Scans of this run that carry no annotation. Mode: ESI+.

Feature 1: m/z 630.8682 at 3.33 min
Strong (above 30% of base peak): 628.383 628.885 630.860
Medium (10-30%): 133.086 305.165 349.182 611.352 619.875 620.366 620.874 622.348 622.846
Weak (below 10%): 177.110 199.099 217.107 437.241 525.292 622.294

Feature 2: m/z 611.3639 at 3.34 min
Strong (above 30% of base peak): 110.072 133.087 137.060 147.046 148.043 294.167 314.159 331.171 349.174 481.249 551.344 599.855 600.336 600.837 601.341 608.846 609.346 609.857

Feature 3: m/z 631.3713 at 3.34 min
Strong (above 30% of base peak): 133.086 349.182 619.868 620.377 622.350 628.382 628.897 629.389
Medium (10-30%): 177.113 215.094 305.157 393.211 437.235 570.317 611.854 621.367 622.852 623.358

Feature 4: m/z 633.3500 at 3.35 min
Strong (above 30% of base peak): 622.346 630.852 631.354
Medium (10-30%): 129.071 177.113 339.226 349.185 437.238 569.812 622.848 629.087 630.333
Weak (below 10%): 123.084 177.137 232.135 525.222 553.590 608.824

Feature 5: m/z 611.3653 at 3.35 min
Strong (above 30% of base peak): 611.360
Medium (10-30%): 177.115 221.133 265.150 267.122 285.156 365.131 537.836 551.776 573.115 609.589
Weak (below 10%): 95.050 201.151 349.203 398.246 437.233 470.278 472.799

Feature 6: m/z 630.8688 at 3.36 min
Strong (above 30% of base peak): 628.382 628.887 630.861
Medium (10-30%): 113.060 117.076 133.084 261.132 297.143 315.157 481.266 514.164 550.800 602.155 613.350 619.874 622.341 622.850 627.204

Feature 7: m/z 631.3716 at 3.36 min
Strong (above 30% of base peak): 133.087 611.854 619.870 620.877 622.348 628.387 629.376
Medium (10-30%): 211.085 272.154 279.143 315.161 316.107 331.162 413.494 437.236 536.307 610.222 612.370

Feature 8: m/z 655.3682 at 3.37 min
Strong (above 30% of base peak): 652.339 652.869 653.375
Medium (10-30%): 133.089 305.165 393.216 481.261 482.248 569.333 644.357 644.864 646.373
Weak (below 10%): 231.122 269.105 347.222 373.082 645.364 653.699

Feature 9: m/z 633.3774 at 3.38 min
Strong (above 30% of base peak): 633.368
Medium (10-30%): 133.086 195.118 365.137 630.855 631.361
Weak (below 10%): 91.048 99.044 177.113 185.163 199.099 203.149 249.110 356.185 386.217 554.230 622.359 624.852

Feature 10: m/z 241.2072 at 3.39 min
Strong (above 30% of base peak): 241.203
Medium (10-30%): 239.089
Weak (below 10%): 123.120 133.021 141.142 143.057 155.107 183.100 201.111 205.124 208.136 209.118 218.093 222.084 223.135 223.169 239.135 239.167

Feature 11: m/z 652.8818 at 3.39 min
Strong (above 30% of base peak): 644.358 650.399 652.872
Medium (10-30%): 133.087 177.108 481.258 525.284 641.883 642.383 644.861 650.895
Weak (below 10%): 287.155 337.108 371.179 393.210 591.310 642.885 650.963

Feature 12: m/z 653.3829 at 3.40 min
Strong (above 30% of base peak): 133.085 167.065 177.112 215.091 308.151 323.144 338.108 477.092 481.258 525.290 641.878 642.392 644.360 644.863 645.370 650.391 650.898 651.398

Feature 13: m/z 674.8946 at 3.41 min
Strong (above 30% of base peak): 672.412 674.886
Medium (10-30%): 133.087 177.114 437.237 655.394 663.892 664.401 666.377 672.906
Weak (below 10%): 261.135 371.233 393.216 481.266 555.959 609.313 664.891 666.872

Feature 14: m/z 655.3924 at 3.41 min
Strong (above 30% of base peak): 133.087 287.152 291.166 331.165 553.922 554.919 591.359 652.878 653.215 653.366
Medium (10-30%): 249.072 257.058 316.178 370.166 490.588 580.349 645.853 653.083

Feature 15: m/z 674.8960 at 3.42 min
Strong (above 30% of base peak): 672.412 672.916 674.887
Medium (10-30%): 133.085 177.111 663.909 664.400 666.875 667.371
Weak (below 10%): 349.193 393.207 437.234 526.298 562.772 568.830 655.382 666.375 672.856

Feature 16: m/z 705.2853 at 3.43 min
Strong (above 30% of base peak): 181.050
Medium (10-30%): 129.102 137.060 182.055 199.062 343.104 679.060
Weak (below 10%): 118.074 155.070 163.076 177.111 206.113 221.134 244.140 277.174 331.175 344.111 453.215

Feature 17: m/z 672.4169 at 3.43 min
Strong (above 30% of base peak): 343.104 672.413
Medium (10-30%): 95.085 123.088 129.052 161.101 165.059 167.076 199.062 217.108 229.131 230.089 313.082 437.242 481.271 525.295 564.934 664.393

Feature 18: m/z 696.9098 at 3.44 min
Strong (above 30% of base peak): 133.085 437.230 688.386 694.421 694.925
Medium (10-30%): 99.045 124.081 177.109 239.146 261.135 305.156 391.101 393.208 481.261 685.913 686.422 686.907 689.393

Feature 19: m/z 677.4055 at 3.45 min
Strong (above 30% of base peak): 109.056 133.089 151.041 177.111 181.051 182.053 199.056 313.089 332.153 337.106 343.099 351.216 365.144 367.211 638.231 666.865 674.365 674.892

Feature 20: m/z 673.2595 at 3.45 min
Strong (above 30% of base peak): 151.039 181.051 313.091
Medium (10-30%): 133.084 137.057 182.049 240.112 314.096 329.177 343.103 616.371 644.847 656.245 666.381 666.880
Weak (below 10%): 140.045 169.049 360.717

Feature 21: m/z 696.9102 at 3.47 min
Strong (above 30% of base peak): 95.048 130.091 133.084 177.118 195.116 238.169 263.089 385.190 604.436 677.372 685.914 686.413 686.904 688.380 689.889 694.361 694.423 694.924

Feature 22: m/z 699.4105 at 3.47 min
Strong (above 30% of base peak): 697.244 699.402
Medium (10-30%): 133.084 239.154 367.215 696.363 696.893 697.897
Weak (below 10%): 243.119 283.173 314.177 464.278 481.252 525.298 616.149 681.928 697.172 697.403

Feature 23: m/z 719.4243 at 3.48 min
Strong (above 30% of base peak): 133.086 437.242 481.269 708.430 710.899 716.439 716.933 717.440
Medium (10-30%): 144.072 260.101 343.105 391.219 438.236 525.286 707.921 708.927 709.425 710.399

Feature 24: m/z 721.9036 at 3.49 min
Strong (above 30% of base peak): 718.911 719.417 719.909 721.905
Medium (10-30%): 133.086 223.136 267.148 287.152 330.249 343.100 343.177 377.218 393.214 419.238 481.256 525.291 710.399 711.386

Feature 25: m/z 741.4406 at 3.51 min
Strong (above 30% of base peak): 738.448 738.950 739.938
Medium (10-30%): 133.088 177.114 287.138 309.161 349.183 364.215 437.230 481.260 525.290 569.334 730.430 732.413 732.913 739.216 739.454

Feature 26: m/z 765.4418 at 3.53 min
Strong (above 30% of base peak): 762.939 763.436
Medium (10-30%): 129.070 133.089 181.052 244.139 253.162 271.166 376.199 402.152 525.294 703.928 753.102 762.230 762.396 763.933
Weak (below 10%): 104.051 187.139

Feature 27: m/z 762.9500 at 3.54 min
Strong (above 30% of base peak): 133.084 134.089 181.050 325.086 343.103 344.100 401.162 419.166 435.264 457.268 754.437 760.462 760.965
Medium (10-30%): 307.082 339.112 383.151 751.940 752.464

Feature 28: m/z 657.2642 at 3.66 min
Strong (above 30% of base peak): 181.050 343.099
Medium (10-30%): 142.067 149.065 153.056 182.050 199.059 321.148 344.112 405.169 445.029 459.207 655.432
Weak (below 10%): 145.059 177.111 177.132 185.056 242.047

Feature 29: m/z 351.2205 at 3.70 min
Strong (above 30% of base peak): 137.062 191.104 191.148 193.096 237.124 263.124 273.144 290.041 293.180 311.136 323.063 335.221 349.158 349.197
Medium (10-30%): 330.194 333.211

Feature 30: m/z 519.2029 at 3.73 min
Strong (above 30% of base peak): 519.195
Weak (below 10%): 139.078 154.986 188.038 199.140 217.090 223.975 231.064 242.106 321.178 335.166 342.221 397.124 430.165 448.003 463.173 503.182 507.495

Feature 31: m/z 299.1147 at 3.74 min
Strong (above 30% of base peak): 211.069 257.248 258.259 275.260 297.156
Medium (10-30%): 103.075 113.095 167.143 205.175 212.064 232.063 239.081 239.240 254.074 262.093 267.098 275.885 279.094

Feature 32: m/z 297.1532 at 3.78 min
Strong (above 30% of base peak): 109.074 135.112 158.976 160.975 194.072 200.987 202.975 239.236 257.006 257.247 279.137 297.150
Medium (10-30%): 124.008 125.002 176.041 189.070 211.085 223.077

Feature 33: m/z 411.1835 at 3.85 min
Strong (above 30% of base peak): 217.084 218.087
Weak (below 10%): 91.055 102.063 105.031 107.050 123.084 201.133 219.085 223.082 249.149 274.164 305.058 311.127 373.220 377.233 409.218 409.255

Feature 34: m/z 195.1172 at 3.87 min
Strong (above 30% of base peak): 105.034 195.114
Medium (10-30%): 123.045
Weak (below 10%): 106.038 111.113 123.119 124.046 131.054 133.106 137.097 139.050 145.069 149.129 155.003 163.038 175.150 193.065 193.152

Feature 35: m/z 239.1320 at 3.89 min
Strong (above 30% of base peak): 105.035 163.076
Weak (below 10%): 97.102 109.096 142.974 149.095 152.992 163.030 172.046 179.005 186.069 195.109 196.144 198.100 199.050 223.074 237.102 237.151

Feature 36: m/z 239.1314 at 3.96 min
Strong (above 30% of base peak): 105.034 163.075
Medium (10-30%): 164.077
Weak (below 10%): 96.062 106.037 107.035 152.042 158.971 193.087 213.926 219.151 221.160 237.106

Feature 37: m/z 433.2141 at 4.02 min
Strong (above 30% of base peak): 433.208
Medium (10-30%): 155.070
Weak (below 10%): 99.045 111.044 113.061 127.078 137.059 147.081 156.073 173.082 217.107 245.137 261.132 262.130 345.155 389.181 390.179 391.188

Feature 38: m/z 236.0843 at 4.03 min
Strong (above 30% of base peak): 236.081
Medium (10-30%): 163.075
Weak (below 10%): 100.991 105.035 117.091 118.999 123.119 124.043 139.004 145.016 155.070 163.028 167.001 203.027 214.084 217.109 225.167 234.082

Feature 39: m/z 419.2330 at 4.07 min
Strong (above 30% of base peak): 213.111 227.127 231.124 245.136 383.204 401.216
Medium (10-30%): 125.096 157.082 189.112 214.116 217.143 261.111 402.222 403.220
Weak (below 10%): 228.130 325.099 369.224 384.205

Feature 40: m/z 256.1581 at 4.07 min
Strong (above 30% of base peak): 105.034 163.076
Medium (10-30%): 117.090 123.045 164.081
Weak (below 10%): 95.087 106.037 111.082 121.074 124.043 155.112 168.069 191.175 205.115 226.108 237.081 238.230 241.210

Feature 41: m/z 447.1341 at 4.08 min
Strong (above 30% of base peak): 447.129
Medium (10-30%): 183.032 433.205
Weak (below 10%): 205.053 211.024 227.124 241.076 245.140 285.040 300.060 313.035 328.064 331.049 373.050 429.118 434.213 445.213 445.253

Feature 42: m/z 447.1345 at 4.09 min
Strong (above 30% of base peak): 163.038 192.045 241.069 257.042 313.034 346.066 389.085 401.122 413.217 429.118 433.209 445.238
Medium (10-30%): 133.093 201.052 329.058 361.087 393.257 415.222

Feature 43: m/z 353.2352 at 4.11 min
Strong (above 30% of base peak): 351.212 353.230
Medium (10-30%): 315.196
Weak (below 10%): 109.069 135.040 191.079 195.104 203.118 207.102 215.065 231.073 239.102 239.182 257.087 281.190 314.057 333.106 335.197

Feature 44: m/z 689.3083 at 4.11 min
Strong (above 30% of base peak): 689.300
Weak (below 10%): 129.100 131.093 137.078 142.080 160.124 241.114 258.216 269.144 279.084 324.193 352.212 359.171 396.186 462.780 558.747 575.369 687.340

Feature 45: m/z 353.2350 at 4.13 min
Strong (above 30% of base peak): 353.230
Medium (10-30%): 351.215
Weak (below 10%): 111.084 123.077 146.098 162.024 167.145 183.100 191.109 223.132 241.123 259.182 261.193 267.140 308.298 322.114 333.202 351.175

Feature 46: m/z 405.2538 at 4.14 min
Strong (above 30% of base peak): 369.224 387.238
Medium (10-30%): 189.111 199.133 217.145 227.130 229.144 245.141 246.142 293.208 388.246 389.241
Weak (below 10%): 153.090 155.147 244.084 294.101 319.158 370.232

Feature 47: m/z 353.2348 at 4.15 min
Strong (above 30% of base peak): 353.230
Medium (10-30%): 351.212
Weak (below 10%): 134.113 135.047 151.110 155.111 189.105 217.164 233.176 259.160 265.170 272.980 279.230 291.196 317.186 328.157 333.215 351.170

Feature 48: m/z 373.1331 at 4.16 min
Strong (above 30% of base peak): 373.128
Medium (10-30%): 327.050
Weak (below 10%): 141.092 153.015 162.067 175.037 181.010 219.101 287.102 299.056 303.209 310.950 315.210 343.075 357.244 362.207 364.143 371.149

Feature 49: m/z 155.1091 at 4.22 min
Strong (above 30% of base peak): 109.101
Medium (10-30%): 110.103 137.098
Weak (below 10%): 95.050 95.087 97.991 99.043 109.058 125.097 138.100 147.061 153.125 155.106

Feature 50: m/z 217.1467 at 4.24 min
Strong (above 30% of base peak): 125.097 153.091 199.134 217.143
Medium (10-30%): 97.102 107.086 109.103 110.105 126.097 135.078 171.138 177.089
Weak (below 10%): 155.117 171.102 173.079 175.061 181.127 211.063

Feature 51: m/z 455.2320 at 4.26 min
Strong (above 30% of base peak): 94.052 121.063 121.100 138.091 141.091 142.060 178.059 202.097 207.083 213.116 239.099 252.154 267.129 291.077 295.234 319.222 426.450 429.658

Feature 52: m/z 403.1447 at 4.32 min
Strong (above 30% of base peak): 165.059 185.042 215.130 226.063 239.058 257.115 259.056 266.138 269.219 278.132 286.096 299.058 301.038 302.070 357.053 361.227 373.092 385.221

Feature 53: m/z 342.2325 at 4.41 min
Strong (above 30% of base peak): 125.023 133.066 153.018 163.074 164.078 181.016 200.130 228.122 242.057 249.183 267.194 268.189 285.071 313.071 314.067
Medium (10-30%): 105.033 229.089 324.218

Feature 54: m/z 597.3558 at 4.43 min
Strong (above 30% of base peak): 163.060 255.232 256.237
Medium (10-30%): 124.081 133.087 273.243 311.164 595.341
Weak (below 10%): 105.076 109.107 111.082 168.103 177.169 183.049 237.228 325.115 537.620 594.380

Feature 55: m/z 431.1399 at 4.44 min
Strong (above 30% of base peak): 201.098 218.079 242.177 255.238 257.045 259.062 287.056 288.054 302.079 325.036 329.067 339.047 340.059 341.069 343.045 357.055 371.036 401.089

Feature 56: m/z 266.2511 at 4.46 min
Strong (above 30% of base peak): 266.248
Medium (10-30%): 181.163
Weak (below 10%): 91.053 112.085 133.966 135.119 136.077 151.073 179.106 205.195 209.112 223.051 225.060 247.131 249.148 251.207 258.066 264.280

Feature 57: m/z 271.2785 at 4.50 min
Strong (above 30% of base peak): 240.233 241.236
Medium (10-30%): 254.246
Weak (below 10%): 95.087 109.100 123.117 170.122 195.054 213.100 213.866 220.115 230.213 234.227 253.268 255.252 261.103 269.115 269.260

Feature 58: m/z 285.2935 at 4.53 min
Strong (above 30% of base peak): 240.232
Medium (10-30%): 127.073 241.236
Weak (below 10%): 96.094 103.075 107.083 121.105 135.081 139.113 153.128 163.148 216.043 216.081 224.133 225.224 237.188 261.913 278.132

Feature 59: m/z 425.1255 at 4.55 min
Strong (above 30% of base peak): 425.120
Medium (10-30%): 240.231 410.098 423.101 423.282
Weak (below 10%): 123.045 188.027 195.139 212.096 219.131 229.168 233.130 262.155 271.793 302.050 334.170 348.049 388.253

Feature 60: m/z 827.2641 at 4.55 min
Strong (above 30% of base peak): 425.121 426.121
Medium (10-30%): 393.058 395.076 423.105
Weak (below 10%): 125.062 149.139 231.104 339.241 367.070 394.067 396.069 410.154 425.334 443.136 543.314 621.546 815.683

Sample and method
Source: Homo sapiens
Mass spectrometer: maXis
Material: skin swab
Project: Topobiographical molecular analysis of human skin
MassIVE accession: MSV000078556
